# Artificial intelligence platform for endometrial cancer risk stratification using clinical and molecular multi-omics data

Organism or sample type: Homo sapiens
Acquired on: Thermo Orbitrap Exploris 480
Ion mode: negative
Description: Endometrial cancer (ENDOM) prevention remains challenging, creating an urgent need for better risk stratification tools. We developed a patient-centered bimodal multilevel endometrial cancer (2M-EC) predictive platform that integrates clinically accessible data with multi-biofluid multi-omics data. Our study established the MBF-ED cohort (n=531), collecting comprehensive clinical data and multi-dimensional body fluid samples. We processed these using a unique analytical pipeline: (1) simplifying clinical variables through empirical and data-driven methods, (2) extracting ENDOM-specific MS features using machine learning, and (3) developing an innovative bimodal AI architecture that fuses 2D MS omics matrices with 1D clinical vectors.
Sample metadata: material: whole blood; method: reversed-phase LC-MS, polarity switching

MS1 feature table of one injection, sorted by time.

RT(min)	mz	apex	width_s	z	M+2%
8.87	180.860	1.2e6	9	-	-
8.87	279.163	1.1e6	5	-	-
8.87	429.301	8.6e5	18	-	-
8.87	435.348	8.3e5	14	-	-
8.87	207.878	7.4e5	7	-	-
8.88	171.103	6.4e6	3	-	-
8.88	315.254	4.4e6	7	-	-
8.88	379.285	4.4e6	13	-	-
8.88	436.315	2.4e6	14	-	-
8.88	161.913	2.1e6	7	-	-
8.88	339.254	2.1e6	5	-	-
8.88	157.123	1.9e6	3	-	-
8.88	345.204	1.7e6	4	-	-
8.88	455.373	1.7e6	6	-	-
8.88	471.368	1.5e6	5	-	-
8.88	405.337	1.3e6	5	-	-
8.88	335.176	1.2e6	3	-	-
8.88	305.179	1.2e6	5	-	-
8.89	409.296	5.6e6	7	1	-
8.89	544.267	2.7e6	4	-	-
8.89	555.272	2.2e6	4	-	-
8.89	560.283	1.8e6	5	-	-
8.89	565.446	1.7e6	5	-	-
8.89	406.304	1.3e6	16	-	-
8.89	666.059	1.3e6	6	-	-
8.89	455.318	1.0e6	6	-	-
8.89	275.168	8.8e5	9	-	-
8.89	603.426	8.7e5	20	-	-
8.89	580.386	8.4e5	10	-	-
8.90	464.315	3.6e6	3	-	-
8.90	347.259	2.5e6	3	-	-
8.90	519.368	1.6e6	9	-	-
8.90	476.278	1.3e6	8	-	-
8.90	454.362	1.1e6	5	-	-
8.90	606.445	1.0e6	9	-	-
8.90	114.934	7.5e5	16	-	-
8.90	73.029	6.4e5	22	-	-
8.91	834.531	2.7e6	3	1	-
8.91	393.337	1.1e6	6	-	-
8.91	1106.743	9.2e5	3	-	-
8.91	285.270	7.6e5	9	-	-
8.92	383.291	3.3e6	3	-	-
8.92	341.270	2.2e6	3	-	-
8.92	485.279	1.6e6	3	-	-
8.92	397.310	1.4e6	5	-	-
8.92	1012.721	8.2e5	4	-	-
8.93	421.226	5.3e6	4	1	-
8.93	441.253	3.3e6	4	1	-
8.93	241.217	1.3e6	5	-	-
8.93	289.218	1.2e6	5	-	-
8.93	506.356	7.7e5	5	-	-
8.93	523.363	6.1e5	6	-	-
8.94	295.228	5.2e6	3	-	-
8.94	645.304	2.4e6	3	-	-
8.94	445.368	8.3e5	6	-	-
8.95	469.353	3.8e6	5	-	-
8.95	443.337	3.3e6	3	-	-
8.95	81.809	3.0e6	3	-	-
8.95	1084.794	2.9e6	3	1	-
8.95	409.236	2.8e6	3	-	-
8.95	412.210	2.8e6	3	-	-
8.95	229.196	2.1e6	3	-	-
8.95	191.180	1.6e6	3	-	-
8.95	241.180	1.6e6	3	-	-
8.95	101.061	1.5e6	119	-	-
8.95	454.281	1.3e6	3	-	-
8.95	177.860	1.0e6	5	-	-
8.95	245.067	1.0e6	13	-	-
8.95	625.466	9.5e5	5	-	-
8.95	116.080	8.3e5	5	-	-
8.95	231.059	8.3e5	9	-	-
8.95	94.981	5.6e5	5	-	-
8.97	515.374	6.3e6	6	1	-
8.97	347.296	5.6e6	10	1	-
8.97	239.075	1.7e6	3	-	-
8.97	621.437	1.0e6	7	-	-
8.97	412.315	8.3e5	5	-	-
8.97	389.309	7.8e5	9	-	-
8.97	267.196	7.2e5	4	-	-
8.97	232.059	5.8e5	6	-	-
8.98	223.028	6.4e6	3	-	-
8.98	239.059	2.5e6	3	-	-
8.98	355.285	2.0e6	5	-	-
8.98	546.424	1.2e6	9	-	-
9.00	323.259	5.3e6	3	-	-
9.00	410.237	2.9e6	3	-	-
9.00	531.272	2.9e6	4	1	-
9.00	587.431	8.8e5	13	-	-
9.00	683.340	7.8e5	3	-	-
9.00	1091.721	7.4e5	3	-	-
9.00	103.040	6.2e5	9	-	-
9.01	307.228	6.2e6	3	1	-
9.01	558.332	5.7e6	6	1	39
9.01	542.288	3.3e6	3	-	-
9.01	523.304	2.1e6	5	1	-
9.01	409.309	1.9e6	3	-	-
9.01	224.069	1.2e6	8	-	-
9.01	475.342	1.0e6	9	-	-
9.01	221.155	7.7e5	8	-	-
9.02	83.397	2.6e6	3	-	-
